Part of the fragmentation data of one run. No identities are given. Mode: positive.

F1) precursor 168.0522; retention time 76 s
[80.9849]=6
[94.0192]=5
[95.0038]=36
[96.0063]=4
[109.0102]=5
[110.0174]=19
[121.0352]=15
[122.0207]=16
[123.0280]=10
[124.0356]=34
[125.0038]=10
[126.9994]=5
[136.0376]=6
[137.0101]=4
[138.0161]=5
[140.0327]=10
[148.0401]=100
[149.0423]=6
[150.0209]=7
[166.0542]=32
[166.0899]=7
[168.0523]=6

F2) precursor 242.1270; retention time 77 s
[83.9963]=100
[84.0324]=16
[86.0485]=88
[98.0515]=51
[98.9317]=24
[108.0022]=61
[122.0210]=17
[123.0038]=57
[126.0167]=19
[129.0275]=31
[134.0220]=17
[136.0606]=18
[137.0296]=32
[148.0406]=18
[152.0604]=24
[152.0718]=23
[162.0576]=25
[164.0378]=29
[165.0710]=26
[180.0711]=31
[197.1017]=61
[240.1384]=33

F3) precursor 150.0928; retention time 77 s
[80.0001]=25
[92.0043]=32
[93.0099]=19
[106.0226]=36
[107.0296]=100
[108.0354]=34
[109.0093]=16
[109.0328]=15
[110.0164]=18
[120.0048]=29
[120.0397]=43
[121.0478]=18
[122.0201]=23
[132.0426]=45
[133.0148]=21
[133.0378]=16
[134.0222]=52
[135.0657]=16
[137.0461]=49
[148.0409]=32
[148.0779]=17
[150.0933]=53

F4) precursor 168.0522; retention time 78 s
[79.0051]=14
[80.9853]=15
[91.0082]=12
[94.0187]=8
[95.0045]=52
[104.0047]=13
[107.0178]=12
[110.0180]=45
[111.0201]=9
[121.0358]=46
[122.0203]=23
[123.0266]=12
[123.9991]=9
[124.0353]=28
[125.0023]=35
[127.0003]=10
[136.0350]=8
[140.0334]=17
[148.0406]=100
[149.0421]=17
[166.0537]=61
[166.0944]=8

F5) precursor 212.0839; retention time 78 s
[122.0207]=43
[122.0443]=23
[123.0516]=79
[125.0028]=36
[125.0316]=37
[126.0166]=24
[128.0325]=61
[134.0223]=25
[135.0537]=58
[136.0389]=49
[138.0179]=27
[147.0562]=39
[149.0726]=89
[150.0559]=55
[150.9884]=27
[151.0533]=24
[152.0363]=41
[164.0369]=26
[164.0755]=59
[165.0698]=35
[177.0723]=58
[210.0861]=100

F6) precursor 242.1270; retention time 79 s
[83.9956]=71
[84.0323]=19
[86.0489]=56
[96.0357]=29
[98.0509]=73
[98.9303]=39
[108.0016]=100
[123.0051]=65
[126.0167]=19
[137.0300]=39
[148.0408]=19
[150.0558]=19
[151.0507]=25
[153.0681]=19
[162.0568]=25
[164.0386]=16
[179.0859]=18
[180.0689]=23
[197.1011]=38
[216.0772]=19
[240.0972]=21
[240.1362]=41

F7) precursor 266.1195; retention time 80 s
[95.9989]=13
[116.9923]=6
[135.0065]=20
[144.9921]=15
[163.0063]=100
[164.0101]=9
[207.0390]=100
[208.0420]=11
[221.1035]=10
[264.1049]=5
[264.1378]=4
[266.1204]=4

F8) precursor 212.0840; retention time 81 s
[106.0217]=23
[107.0292]=47
[122.0207]=33
[122.0453]=25
[123.0529]=59
[126.0153]=32
[128.0321]=52
[135.0528]=43
[136.0390]=64
[147.0564]=46
[149.0722]=50
[150.0558]=59
[150.9869]=100
[151.0505]=29
[152.0375]=39
[164.0764]=46
[165.0701]=43
[177.0728]=53
[184.0456]=48
[194.0525]=31
[199.0726]=76
[210.0863]=63

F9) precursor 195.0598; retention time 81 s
[83.0117]=7
[110.0291]=20
[123.0029]=13
[138.0294]=100
[139.0318]=5
[195.0598]=28

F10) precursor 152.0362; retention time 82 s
[79.0047]=18
[80.0004]=29
[80.9851]=23
[92.0026]=18
[93.0111]=14
[94.0197]=15
[106.0210]=35
[107.0270]=55
[108.0260]=49
[109.0097]=19
[109.0320]=26
[110.0174]=100
[122.0199]=33
[123.0291]=17
[124.0356]=20
[133.0395]=25
[134.0230]=44
[135.0548]=42
[137.0466]=34
[150.0563]=36
[150.0940]=22
[152.0353]=47

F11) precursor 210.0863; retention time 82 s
[95.9995]=69
[110.0173]=30
[122.0194]=43
[123.0044]=20
[124.0371]=26
[128.0327]=23
[134.0226]=21
[136.0383]=52
[148.0398]=24
[148.0784]=24
[149.0720]=22
[150.0564]=58
[150.9861]=100
[152.0370]=27
[159.0344]=20
[164.0385]=28
[164.0745]=43
[190.0572]=39
[192.0736]=26
[208.0716]=22
[208.1047]=41
[210.0868]=54

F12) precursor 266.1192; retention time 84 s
[95.9994]=10
[116.9927]=5
[135.0064]=17
[144.9931]=14
[163.0066]=100
[164.0097]=8
[207.0389]=96
[208.0428]=10
[221.1035]=5

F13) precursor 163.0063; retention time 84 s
[88.9918]=100
[91.0077]=24
[93.0115]=15
[94.0187]=14
[106.0224]=14
[108.0014]=9
[110.0187]=11
[116.9926]=27
[118.0245]=16
[119.0174]=11
[120.0399]=10
[121.0363]=10
[123.0053]=18
[132.0437]=12
[133.0395]=18
[134.0213]=23
[135.0072]=37
[136.0393]=25
[145.0391]=12
[147.0311]=12
[148.0393]=19
[149.0113]=10

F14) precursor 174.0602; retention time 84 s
[80.9848]=10
[94.0185]=3
[95.9986]=12
[107.0294]=10
[108.0030]=3
[118.0246]=4
[120.0408]=14
[125.0067]=5
[130.0264]=10
[131.0350]=15
[132.0415]=8
[133.0144]=7
[134.0225]=11
[144.0452]=29
[145.0468]=4
[146.0247]=6
[146.0606]=13
[148.0421]=6
[159.0341]=4
[160.0308]=5
[172.0439]=4
[174.0607]=100

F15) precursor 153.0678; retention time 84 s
[80.0013]=17
[80.9857]=14
[93.0001]=11
[94.0089]=13
[107.0177]=47
[108.0266]=62
[109.0111]=14
[109.0323]=36
[110.0180]=43
[111.0141]=12
[118.0134]=12
[120.0278]=13
[121.0355]=25
[122.0438]=16
[123.0523]=22
[125.0329]=13
[133.0382]=13
[134.0231]=20
[135.0543]=100
[136.0590]=17
[137.0468]=18
[153.0701]=17

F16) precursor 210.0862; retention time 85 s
[95.9983]=39
[101.0155]=46
[107.0305]=34
[108.0038]=35
[110.0164]=48
[122.0197]=65
[124.0357]=35
[134.0224]=50
[136.0370]=48
[137.0442]=32
[140.0334]=27
[148.0417]=34
[150.0564]=76
[150.9871]=100
[152.0368]=29
[160.0421]=47
[164.0391]=51
[190.0580]=26
[192.0737]=41
[208.0707]=29
[208.1069]=76
[210.0861]=92

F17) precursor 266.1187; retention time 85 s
[95.9987]=9
[116.9921]=5
[135.0064]=17
[144.9926]=14
[163.0063]=100
[164.0099]=10
[207.0388]=99
[208.0426]=10
[221.1031]=5

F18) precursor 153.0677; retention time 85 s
[79.0051]=10
[79.9995]=11
[82.0165]=10
[92.9996]=9
[94.0065]=10
[106.0208]=10
[107.0177]=42
[108.0256]=62
[109.0096]=11
[109.0333]=57
[110.0177]=27
[118.0122]=14
[120.0277]=16
[121.0360]=20
[122.0441]=21
[123.0517]=15
[125.0321]=23
[133.0376]=15
[134.0220]=12
[135.0544]=100
[137.0456]=16
[151.0525]=10

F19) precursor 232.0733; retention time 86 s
[95.0034]=8
[122.0203]=32
[132.0426]=9
[134.0214]=9
[138.0181]=9
[144.0436]=12
[151.0284]=14
[158.0620]=5
[160.0417]=5
[172.0447]=6
[174.0607]=5
[186.0630]=7
[188.0415]=29
[188.0780]=7
[189.0481]=8
[200.0426]=17
[204.0749]=6
[215.0684]=49
[216.0410]=5
[216.0735]=9
[230.0944]=31
[232.0734]=100

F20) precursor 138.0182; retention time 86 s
[92.0045]=6
[93.0109]=5
[93.9830]=13
[94.0181]=4
[95.0150]=6
[95.9990]=36
[109.0092]=4
[111.9970]=33
[120.0039]=100
[121.0080]=9
[121.0357]=4
[123.0281]=13
[124.0239]=7
[136.0388]=4
[138.0184]=15

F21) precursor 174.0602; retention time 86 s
[80.9844]=7
[93.0117]=5
[94.0202]=4
[95.9987]=10
[103.0109]=4
[106.0225]=4
[107.0297]=17
[120.0405]=42
[125.0071]=8
[130.0267]=11
[131.0331]=12
[132.0423]=19
[133.0490]=5
[134.0226]=41
[144.0441]=32
[145.0443]=7
[146.0239]=4
[146.0602]=11
[148.0404]=5
[159.0345]=8
[160.0322]=6
[174.0607]=100

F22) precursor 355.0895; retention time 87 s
[116.9927]=5
[135.0066]=15
[144.9928]=12
[163.0063]=100
[164.0099]=10

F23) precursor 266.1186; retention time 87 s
[95.9988]=10
[116.9922]=4
[135.0065]=18
[144.9926]=14
[163.0063]=100
[164.0094]=9
[207.0386]=100
[208.0423]=9
[221.1036]=5

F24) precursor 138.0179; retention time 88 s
[93.0104]=5
[93.9834]=17
[94.0188]=4
[95.9988]=45
[111.9972]=45
[120.0039]=100
[121.0077]=7
[123.0279]=5
[124.0239]=5
[138.0190]=16

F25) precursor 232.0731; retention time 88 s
[95.0037]=7
[107.0290]=3
[122.0203]=13
[134.0221]=8
[138.0185]=8
[144.0446]=7
[151.0279]=15
[172.0444]=3
[175.0313]=3
[186.0622]=4
[187.0685]=2
[188.0413]=23
[188.0789]=5
[189.0469]=5
[190.0549]=3
[200.0431]=7
[204.0750]=6
[215.0681]=20
[216.0413]=3
[216.0720]=4
[230.0936]=14
[232.0734]=100

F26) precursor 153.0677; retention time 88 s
[80.0010]=8
[80.9847]=7
[92.9996]=7
[106.0224]=16
[107.0178]=34
[108.0246]=37
[109.0333]=44
[110.0178]=16
[110.0372]=6
[111.0145]=8
[120.0284]=10
[121.0364]=16
[122.0432]=18
[123.0281]=6
[123.0527]=10
[125.0310]=18
[133.0379]=7
[134.0229]=12
[135.0543]=100
[136.0580]=12
[137.0459]=12
[153.0687]=9

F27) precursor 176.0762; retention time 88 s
[80.9842]=4
[95.9986]=4
[106.0216]=11
[107.0296]=21
[120.0404]=82
[121.0435]=5
[130.0267]=6
[131.0336]=6
[132.0428]=21
[133.0489]=5
[134.0222]=89
[135.0261]=7
[144.0456]=12
[146.0600]=4
[148.0408]=5
[148.0771]=4
[160.0329]=4
[174.0600]=29
[176.0764]=100

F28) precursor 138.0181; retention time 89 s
[92.0023]=5
[93.9823]=11
[94.0188]=5
[95.9990]=47
[111.9977]=36
[120.0041]=100
[121.0081]=8
[123.0279]=5
[124.0265]=5
[136.0394]=5
[138.0189]=15

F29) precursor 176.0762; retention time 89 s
[92.0038]=4
[106.0219]=7
[107.0299]=20
[120.0405]=85
[121.0437]=7
[130.0274]=4
[132.0419]=23
[133.0490]=7
[134.0224]=86
[135.0260]=6
[144.0451]=7
[148.0762]=5
[174.0602]=14
[176.0763]=100

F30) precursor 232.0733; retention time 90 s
[95.0037]=5
[122.0201]=4
[131.0110]=2
[134.0220]=9
[138.0183]=8
[144.0444]=6
[145.0493]=2
[151.0282]=14
[172.0440]=3
[175.0336]=3
[186.0620]=5
[187.0684]=2
[188.0417]=22
[188.0771]=5
[189.0478]=5
[200.0425]=5
[204.0734]=6
[215.0685]=12
[216.0400]=3
[216.0735]=2
[230.0943]=9
[232.0733]=100

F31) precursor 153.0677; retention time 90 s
[79.0050]=9
[80.0002]=19
[80.9842]=6
[92.0027]=8
[92.9992]=5
[94.0203]=7
[106.0223]=24
[107.0174]=35
[108.0262]=25
[109.0342]=46
[110.0181]=17
[120.0285]=8
[121.0350]=15
[122.0438]=14
[123.0510]=10
[124.0004]=5
[125.0311]=33
[134.0229]=12
[135.0542]=100
[136.0581]=11
[137.0456]=19
[153.0706]=7

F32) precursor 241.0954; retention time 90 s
[70.0128]=33
[83.9959]=100
[86.0481]=35
[98.9310]=11
[108.0026]=24
[121.0358]=24
[122.0197]=12
[123.0051]=11
[125.0314]=9
[130.0478]=97
[133.0383]=22
[135.0066]=10
[135.0538]=37
[136.0392]=11
[137.0307]=11
[145.0394]=13
[151.0546]=10
[163.0061]=36
[163.0542]=36
[178.0563]=9
[181.0676]=44
[209.0636]=12

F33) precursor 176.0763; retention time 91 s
[106.0222]=11
[107.0298]=19
[120.0403]=92
[121.0435]=6
[132.0425]=22
[133.0498]=7
[134.0223]=89
[135.0257]=6
[144.0444]=5
[148.0771]=5
[174.0605]=10
[176.0763]=100

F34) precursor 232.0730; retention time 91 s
[95.0032]=6
[122.0207]=5
[131.0099]=2
[134.0220]=14
[138.0179]=8
[144.0447]=6
[149.0484]=2
[151.0281]=15
[172.0449]=3
[175.0320]=3
[186.0624]=6
[188.0414]=24
[188.0777]=5
[189.0465]=5
[190.0558]=3
[200.0427]=7
[204.0748]=6
[215.0684]=13
[216.0401]=4
[216.0726]=2
[230.0938]=10
[232.0730]=100

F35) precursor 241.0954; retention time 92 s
[70.0128]=32
[83.9958]=100
[86.0491]=21
[96.0356]=10
[98.9315]=15
[108.0015]=16
[109.0345]=10
[121.0350]=17
[123.0048]=19
[125.0326]=12
[130.0478]=92
[133.0375]=21
[135.0058]=14
[135.0544]=26
[145.0406]=9
[151.0502]=9
[163.0054]=32
[163.0543]=31
[164.0392]=10
[181.0670]=55
[195.0840]=10
[209.0650]=11

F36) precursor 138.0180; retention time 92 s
[64.9855]=6
[80.0008]=5
[92.0027]=6
[93.0099]=6
[93.9822]=19
[94.0195]=16
[95.0248]=12
[95.9986]=87
[107.0308]=5
[108.0355]=5
[109.0081]=12
[110.0181]=6
[111.9974]=28
[120.0040]=100
[121.0093]=7
[121.0380]=5
[122.0175]=6
[123.0270]=46
[125.0094]=6
[136.0390]=14
[138.0173]=28

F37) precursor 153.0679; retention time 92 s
[80.0006]=26
[82.0157]=7
[95.0147]=7
[106.0215]=15
[107.0174]=39
[108.0262]=28
[109.0329]=50
[110.0175]=17
[111.0132]=7
[120.0289]=15
[121.0359]=20
[122.0213]=6
[122.0438]=22
[123.0282]=8
[123.0521]=8
[124.0340]=6
[125.0315]=31
[134.0227]=15
[135.0539]=100
[136.0578]=6
[137.0452]=11
[153.0705]=8

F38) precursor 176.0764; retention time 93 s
[106.0218]=9
[107.0295]=15
[120.0407]=83
[121.0443]=6
[132.0427]=22
[133.0501]=6
[134.0225]=86
[135.0255]=5
[148.0768]=5
[174.0605]=9
[176.0765]=100

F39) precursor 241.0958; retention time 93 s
[70.0134]=45
[83.9962]=96
[86.0489]=18
[98.9304]=10
[108.0019]=14
[109.0328]=9
[116.9452]=7
[121.0358]=14
[123.0041]=14
[125.0314]=19
[130.0477]=100
[133.0382]=21
[135.0549]=30
[137.0322]=11
[145.0408]=12
[153.0681]=8
[163.0063]=34
[163.0540]=40
[164.0090]=9
[181.0674]=62
[197.0996]=8
[209.0668]=12

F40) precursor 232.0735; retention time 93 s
[95.0042]=8
[109.0094]=6
[122.0205]=5
[134.0225]=20
[138.0176]=9
[144.0445]=7
[149.0477]=6
[151.0291]=14
[160.0421]=5
[172.0442]=7
[175.0303]=5
[186.0610]=7
[188.0415]=25
[188.0793]=6
[189.0477]=5
[200.0431]=10
[204.0746]=7
[215.0679]=23
[216.0395]=5
[216.0720]=6
[230.0935]=20
[232.0735]=100

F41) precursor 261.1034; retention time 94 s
[95.9993]=9
[98.9307]=16
[107.0067]=58
[108.0040]=8
[108.0374]=10
[110.0539]=15
[113.0296]=10
[116.9450]=13
[120.0407]=12
[122.0568]=21
[134.0590]=8
[136.0384]=32
[154.0396]=18
[155.0464]=14
[163.0071]=11
[188.0414]=9
[188.0657]=7
[197.1005]=12
[202.0581]=10
[216.0762]=15
[259.1235]=100
[261.1042]=16

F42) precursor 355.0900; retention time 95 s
[116.9924]=4
[135.0067]=15
[144.9928]=11
[163.0065]=100
[164.0101]=9

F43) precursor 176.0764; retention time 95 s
[106.0219]=9
[107.0299]=17
[120.0407]=85
[121.0432]=6
[132.0429]=19
[133.0496]=6
[134.0226]=85
[135.0259]=6
[148.0768]=6
[174.0606]=8
[176.0768]=100

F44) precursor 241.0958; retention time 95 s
[70.0135]=43
[83.9962]=100
[86.0485]=11
[98.9308]=19
[108.0013]=17
[109.0331]=13
[121.0356]=29
[123.0046]=14
[125.0312]=18
[130.0479]=89
[133.0387]=28
[135.0067]=11
[135.0545]=39
[137.0309]=11
[145.0404]=20
[148.0396]=13
[163.0065]=26
[163.0536]=77
[181.0665]=80
[182.0692]=11
[199.0779]=12
[209.0670]=16

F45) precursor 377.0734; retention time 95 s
[86.0482]=9
[110.0280]=15
[120.0424]=10
[123.0040]=16
[135.0063]=15
[136.0378]=9
[138.0252]=14
[144.9918]=9
[163.0061]=65
[164.0109]=15
[165.0200]=11
[184.9883]=7
[195.0606]=100
[196.0644]=9
[197.0139]=7
[197.1013]=15
[215.0281]=17
[221.0781]=9
[273.0081]=13
[375.1498]=14
[375.1865]=10
[377.0731]=36

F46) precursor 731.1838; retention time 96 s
[163.0065]=30
[164.0095]=4
[377.0739]=100
[378.0772]=18
[379.0858]=9

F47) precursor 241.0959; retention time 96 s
[70.0132]=52
[83.9961]=100
[96.0347]=14
[108.0015]=21
[108.0256]=16
[109.0340]=30
[121.0361]=39
[123.0036]=12
[125.0318]=27
[130.0476]=83
[133.0386]=34
[135.0082]=20
[135.0539]=71
[137.0325]=18
[145.0399]=26
[151.0458]=15
[163.0060]=36
[163.0537]=84
[181.0672]=95
[182.0704]=10
[199.0777]=10
[209.0668]=20

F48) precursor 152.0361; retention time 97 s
[80.0004]=9
[92.0030]=6
[106.0217]=7
[107.0283]=12
[108.0268]=7
[109.0320]=6
[110.0176]=40
[122.0196]=5
[125.0314]=7
[126.0161]=17
[134.0222]=100
[135.0263]=7
[135.0554]=8
[137.0448]=4
[150.0566]=6
[150.0929]=5
[152.0367]=23

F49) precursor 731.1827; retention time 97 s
[163.0066]=30
[164.0099]=5
[377.0735]=100
[378.0773]=19
[379.0860]=8

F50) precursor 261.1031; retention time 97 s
[91.0078]=21
[95.9982]=33
[98.0144]=24
[98.9306]=38
[107.0066]=100
[108.0069]=19
[116.9449]=34
[119.0089]=25
[120.0406]=42
[122.0553]=24
[134.0208]=17
[136.0389]=94
[154.0396]=45
[155.0470]=37
[161.0508]=17
[163.0066]=24
[174.0592]=19
[175.0568]=22
[216.0762]=25
[259.0907]=26
[259.1245]=88
[261.1053]=22

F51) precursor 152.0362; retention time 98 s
[80.0000]=7
[107.0265]=4
[108.0014]=5
[109.0334]=4
[110.0172]=34
[126.0162]=18
[134.0226]=100
[135.0259]=9
[135.0551]=6
[152.0366]=18

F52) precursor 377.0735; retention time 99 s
[86.0506]=8
[120.0418]=14
[123.0039]=21
[124.0058]=9
[135.0066]=28
[136.0387]=10
[138.0259]=10
[144.9926]=13
[163.0070]=100
[164.0089]=19
[165.0219]=18
[166.0248]=11
[184.9878]=8
[195.0590]=77
[196.0653]=10
[197.1009]=18
[198.0609]=8
[215.0296]=17
[221.0771]=8
[257.0101]=9
[375.1512]=18
[377.0740]=71

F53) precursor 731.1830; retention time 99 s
[163.0065]=27
[164.0102]=5
[377.0735]=100
[378.0778]=17
[379.0862]=7

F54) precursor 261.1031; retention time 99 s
[91.0071]=21
[95.9991]=24
[98.0154]=15
[98.9309]=41
[107.0066]=100
[116.9445]=16
[119.0098]=16
[120.0398]=21
[136.0386]=87
[146.0248]=30
[154.0391]=38
[155.0467]=44
[160.0432]=24
[161.0490]=28
[163.0078]=18
[175.0578]=24
[188.0408]=34
[216.0762]=16
[244.0751]=19
[259.0922]=16
[259.1230]=45
[261.1051]=20

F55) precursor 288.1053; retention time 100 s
[110.0218]=9
[148.0403]=9
[150.0576]=11
[163.0096]=12
[178.0555]=10
[198.0276]=13
[212.0439]=16
[228.0766]=9
[230.0579]=18
[240.0417]=13
[242.0972]=14
[244.0756]=12
[244.1093]=11
[258.0556]=94
[259.0588]=19
[270.0594]=12
[272.0709]=10
[273.0809]=86
[274.0858]=11
[286.0889]=18
[286.1264]=26
[288.1060]=100

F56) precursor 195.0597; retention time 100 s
[70.0137]=5
[83.0117]=6
[110.0289]=24
[123.0032]=13
[138.0294]=100
[139.0318]=5
[154.0400]=12
[195.0597]=32

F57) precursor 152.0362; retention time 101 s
[80.0005]=7
[106.0222]=4
[108.0021]=4
[110.0179]=38
[111.9971]=5
[119.0203]=5
[126.0160]=18
[134.0224]=100
[135.0266]=8
[135.0536]=4
[152.0363]=19

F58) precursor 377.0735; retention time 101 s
[95.9991]=11
[110.0274]=17
[120.0408]=14
[123.0047]=16
[135.0069]=25
[138.0283]=19
[139.0030]=13
[144.9927]=16
[163.0064]=100
[164.0097]=21
[165.0185]=15
[195.0605]=90
[196.0673]=15
[197.0144]=10
[197.1010]=35
[215.0276]=20
[254.9986]=11
[273.0083]=16
[359.0621]=11
[375.1493]=13
[375.1774]=19
[377.0744]=64

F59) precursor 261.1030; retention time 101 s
[91.0074]=26
[98.9311]=50
[107.0061]=100
[120.0399]=28
[130.0269]=23
[133.0140]=18
[134.0220]=21
[134.9594]=23
[136.0385]=93
[146.0244]=46
[148.0403]=19
[154.0403]=42
[155.0479]=23
[158.0265]=22
[160.0415]=30
[161.0491]=42
[162.0582]=32
[175.0541]=26
[188.0412]=70
[216.0778]=24
[259.1244]=41
[261.1067]=26

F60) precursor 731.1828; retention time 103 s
[163.0061]=31
[164.0095]=5
[374.0647]=4
[377.0735]=100
[378.0775]=18
[379.0853]=5

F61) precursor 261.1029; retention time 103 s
[91.0073]=35
[98.9313]=62
[107.0056]=100
[116.9441]=30
[130.0256]=33
[134.0218]=33
[136.0389]=80
[146.0248]=61
[154.0397]=54
[155.0462]=37
[157.0417]=38
[158.0264]=42
[160.0428]=78
[161.0501]=77
[162.0576]=70
[163.0061]=33
[175.0569]=56
[188.0416]=87
[189.0483]=31
[218.0930]=61
[231.0294]=42
[259.1224]=57

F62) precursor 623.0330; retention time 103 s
[163.0062]=23
[289.9240]=5
[331.9408]=8
[351.9475]=6
[377.0736]=8
[393.9622]=15
[413.9674]=10
[415.9632]=10
[455.9799]=12
[457.9756]=5
[475.9890]=19
[477.9828]=34
[540.0026]=79
[541.0047]=9
[558.0135]=25
[623.0316]=100

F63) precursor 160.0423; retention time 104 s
[80.9839]=13
[88.9917]=57
[91.0057]=3
[93.0111]=11
[98.9299]=9
[103.0090]=4
[107.0044]=3
[110.9892]=17
[115.0133]=8
[116.9932]=15
[117.0167]=22
[118.0226]=8
[130.0272]=43
[131.0337]=7
[132.0417]=13
[134.0232]=3
[135.0073]=14
[145.0410]=10
[146.0476]=16
[147.0335]=4
[158.0653]=5
[160.0426]=100

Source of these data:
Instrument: impact HD
Material: ground coffee culture extract
Time: day 0
Extract: 50% methanol in water
Run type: medium control
Study: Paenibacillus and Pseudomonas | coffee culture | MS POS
